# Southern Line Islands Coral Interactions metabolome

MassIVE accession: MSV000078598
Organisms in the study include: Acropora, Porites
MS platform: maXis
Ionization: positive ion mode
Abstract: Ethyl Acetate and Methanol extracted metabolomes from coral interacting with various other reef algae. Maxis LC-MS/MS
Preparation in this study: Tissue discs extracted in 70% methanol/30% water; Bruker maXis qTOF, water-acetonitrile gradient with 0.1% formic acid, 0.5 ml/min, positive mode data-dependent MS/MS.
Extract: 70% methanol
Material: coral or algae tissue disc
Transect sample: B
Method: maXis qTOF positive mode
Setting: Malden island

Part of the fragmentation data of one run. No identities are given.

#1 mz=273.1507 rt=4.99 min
265.9174 856
244.1280 814
235.1349 999
233.1310 714
219.1228 771
215.0583 714
211.1014 671
206.0511 671
204.1271 671
189.1206 785
179.0810 671
178.0676 814
175.1133 656
173.0703 728

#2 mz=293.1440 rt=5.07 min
280.1902 495
262.1500 553
253.1329 999
253.0051 504
244.1345 446
243.1310 466
234.0773 475
231.1390 543
195.9223 659
189.0879 485
165.0512 466
162.0554 466
161.1395 475
132.1079 456

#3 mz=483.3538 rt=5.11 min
480.2711 411
430.3011 362
413.2843 451
412.2850 999
393.0764 403
377.0526 435
367.9907 419
342.8839 411
337.2512 838
309.3148 411
221.0865 370
215.1723 443
159.1170 354
157.1073 403

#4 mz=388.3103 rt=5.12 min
345.1801 767
315.1776 803
290.1281 999
255.0574 856
239.1286 999
234.0163 767
227.0809 910
224.0677 696
201.0536 785
149.0234 892
140.1415 731
129.0806 945
125.0936 714
123.0805 731

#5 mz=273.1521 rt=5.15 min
245.1524 746
244.1220 999
231.1359 658
216.9439 670
216.0989 696
215.1374 632
210.1195 658
207.1196 632
197.1047 645
193.0993 658
190.1047 733
183.0259 632
175.0898 733
110.0613 696

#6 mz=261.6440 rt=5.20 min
255.1429 590
253.1381 504
244.9378 628
235.1317 514
226.1309 657
215.1269 885
213.1390 447
204.1196 447
188.9727 514
163.1133 485
146.0696 542
113.9943 476
109.1021 942
107.0888 999

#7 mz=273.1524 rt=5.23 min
255.1335 500
252.7390 481
250.0723 490
244.1302 999
226.1220 801
223.1402 556
223.1182 537
215.0992 500
204.1210 519
197.0911 537
181.0802 537
175.1028 490
173.0467 537
172.0845 519

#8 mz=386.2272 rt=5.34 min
369.2052 283
342.1650 290
333.8151 290
310.8809 304
301.8618 297
293.1219 310
291.2066 371
280.0829 304
273.1020 324
237.1006 742
233.9550 297
201.0805 999
183.0647 338
110.1049 344

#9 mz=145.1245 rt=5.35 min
130.8639 266
129.0465 511
128.0630 488
127.0197 333
104.0060 333
103.9552 999

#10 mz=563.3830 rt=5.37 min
563.3779 999
533.5009 33
469.1873 35
466.9482 32
437.2941 33
416.8614 34
416.6582 37
396.8739 37
388.9010 31
388.8382 32
373.0248 33
368.4453 33
300.1187 34
263.1205 34

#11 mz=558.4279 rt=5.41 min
556.8000 866
544.2985 999
487.8249 733
420.9022 816
405.0558 716
379.1736 766
379.0844 699
334.1868 716
333.2073 949
309.1539 733
281.9820 699
250.1796 699
152.0594 699
117.0908 699

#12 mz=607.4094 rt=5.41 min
607.4027 999
600.3920 234
495.1406 223
457.9430 367
423.6917 282
398.2827 213
377.2653 234
362.1497 244
350.3766 250
332.0037 282
317.1879 234
236.1556 234
175.1425 234
166.0884 218
